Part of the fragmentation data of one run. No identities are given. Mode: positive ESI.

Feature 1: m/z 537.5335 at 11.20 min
537.5328 5
535.3104 2
499.2719 2
300.2973 8
299.2918 18
283.2670 16
282.2642 100
281.2805 15
264.2486 5
200.9320 5

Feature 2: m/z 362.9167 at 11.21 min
361.2235 7
361.1881 5
361.1396 8
360.2337 10
295.0889 5
226.9351 13
197.1148 3
160.9951 3
158.9387 52
90.9425 100

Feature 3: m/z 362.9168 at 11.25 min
361.2663 4
361.2260 28
361.1390 19
360.2270 17
323.1822 6
226.9345 43
162.9722 4
160.9905 6
158.9388 100
90.9424 96

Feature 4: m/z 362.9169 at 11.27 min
361.2617 5
361.2236 6
361.1868 14
361.1311 5
360.2349 8
226.9325 32
199.1296 5
158.9394 75
105.0393 6
90.9420 100

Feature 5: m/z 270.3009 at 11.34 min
270.3005 100
268.2485 5
254.2325 3
230.1217 3
226.2352 19
187.2027 10
186.1986 34
128.1092 2
106.0527 3
69.0296 4

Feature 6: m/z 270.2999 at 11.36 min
270.2994 100
268.2461 2
256.2500 2
226.2324 17
187.2029 4
186.1982 29
184.1837 3
158.1652 3
134.9781 3
102.0945 4

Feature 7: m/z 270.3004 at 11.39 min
270.3006 100
227.2383 3
226.2336 20
204.0392 3
187.2025 6
186.1995 35
184.1872 5
170.1635 2
102.0948 3

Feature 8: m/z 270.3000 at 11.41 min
270.2997 100
268.2500 2
254.2277 2
230.1213 5
227.2375 3
226.2338 22
187.2052 3
186.1992 36
97.0669 3
69.0302 3

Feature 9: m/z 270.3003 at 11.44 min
270.3001 100
268.2425 2
254.2302 5
226.2337 21
186.1992 33
184.1853 5
102.0952 3
97.0674 2

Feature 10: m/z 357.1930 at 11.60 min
357.1917 100
355.2725 32
355.2376 11
355.1766 65
342.2119 13
281.1714 11
232.0961 14
160.9914 12

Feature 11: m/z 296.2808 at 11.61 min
296.2829 12
254.2668 46
226.9322 16
179.0474 5
168.0544 5
162.0237 5
160.9928 5
158.9391 47
90.9419 100
83.0501 7

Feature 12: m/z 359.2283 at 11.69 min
359.2303 100
357.1896 25
299.1468 4
226.9344 9
133.0705 5
95.0511 6
90.9427 20

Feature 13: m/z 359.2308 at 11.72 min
359.2302 100
357.1920 26
315.1316 4
301.1732 4
226.9303 5
158.9383 13
90.9412 19

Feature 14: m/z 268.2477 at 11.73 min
227.2366 22
226.2339 89
186.1994 100
134.9764 13
132.9594 30
97.0675 23
95.0519 15

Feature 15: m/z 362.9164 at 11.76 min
361.2239 13
361.1332 6
360.2393 8
343.2128 3
343.1703 4
226.9349 18
159.9361 3
158.9386 48
156.9608 3
90.9423 100

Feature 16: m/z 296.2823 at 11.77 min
255.2684 8
254.2680 56
226.9346 5
186.2007 10
184.1865 8
158.9386 36
97.0689 17
90.9422 100

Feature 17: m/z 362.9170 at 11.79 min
361.2305 8
361.1335 7
360.2375 10
277.0261 3
226.9334 30
161.0712 3
160.9937 6
158.9390 64
133.0733 4
90.9424 100

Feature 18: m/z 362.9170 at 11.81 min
361.2220 7
361.1435 3
360.2854 5
360.2279 5
226.9322 14
225.1405 3
160.9938 7
158.9389 54
93.0385 3
90.9419 100

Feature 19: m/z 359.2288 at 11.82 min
359.2313 100
357.1927 30
357.1551 7
301.1620 4
226.9311 6
158.9387 19
132.9608 4
90.9422 24

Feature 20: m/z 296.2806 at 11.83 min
254.2678 50
254.1221 7
226.9322 7
186.1963 7
160.9903 5
158.9378 34
97.0686 9
90.9417 100
69.0317 7

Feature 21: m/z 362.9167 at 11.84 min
361.2269 11
361.1426 5
360.2318 13
226.9318 38
171.0896 4
160.9934 5
158.9393 62
156.9603 4
91.9460 4
90.9417 100

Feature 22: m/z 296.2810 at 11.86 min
296.2824 18
255.2683 12
254.2664 62
226.9330 7
162.9798 5
158.9374 36
90.9425 100
83.0498 6

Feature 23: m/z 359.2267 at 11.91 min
359.2272 100
357.1943 29
357.1581 4
293.1223 4
226.9374 4
223.0754 4
158.9385 11
90.9421 30

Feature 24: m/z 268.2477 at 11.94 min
268.2499 21
227.2370 18
226.2339 100
224.2188 19
187.2045 23
186.1978 86
184.1852 18
102.0945 14
95.0535 14
83.0491 14

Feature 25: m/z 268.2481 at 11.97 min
268.2486 40
227.2395 18
226.2352 100
204.0357 9
186.1979 52
184.1881 9
142.1329 10
100.0800 17
97.0679 16

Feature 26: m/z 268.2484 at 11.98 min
268.2510 17
227.2356 10
227.1168 5
226.2350 100
186.1986 37
184.1803 8
142.1299 6
97.0671 7
83.0491 8

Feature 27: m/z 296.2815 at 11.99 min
294.2757 6
255.2713 15
254.2664 37
226.9324 11
186.1994 7
160.9933 4
158.9381 41
90.9423 100
85.0656 5
83.0498 8

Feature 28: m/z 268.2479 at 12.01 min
268.2484 18
227.2319 16
226.2344 100
186.1978 68
181.1383 8
179.0772 8
132.9571 9
97.0674 15

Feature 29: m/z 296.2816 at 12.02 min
296.2810 12
255.2723 8
254.2675 50
226.9353 21
186.1995 9
184.8663 5
158.9388 28
149.1086 6
90.9417 100
83.0498 9

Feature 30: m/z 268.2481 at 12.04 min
268.2462 22
226.2336 100
186.1993 69
184.1809 8
170.1677 13
133.9549 10
83.0462 12
69.0308 13

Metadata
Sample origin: Sarcophyton glaucum
Acquired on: maXis
Study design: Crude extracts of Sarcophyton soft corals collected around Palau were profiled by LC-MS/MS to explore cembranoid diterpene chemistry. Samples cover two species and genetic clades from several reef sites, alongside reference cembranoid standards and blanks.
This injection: strain: S. glaucum clade F; material: soft coral crude extract; setting: KB Channel; latitude and longitude as deposited: 7.31 N, 134.52 E; method: C18 reverse phase, ESI positive, maXis; extract: dichloromethane-methanol (1:1)
Project: Sarcophyton coral samples from Palau
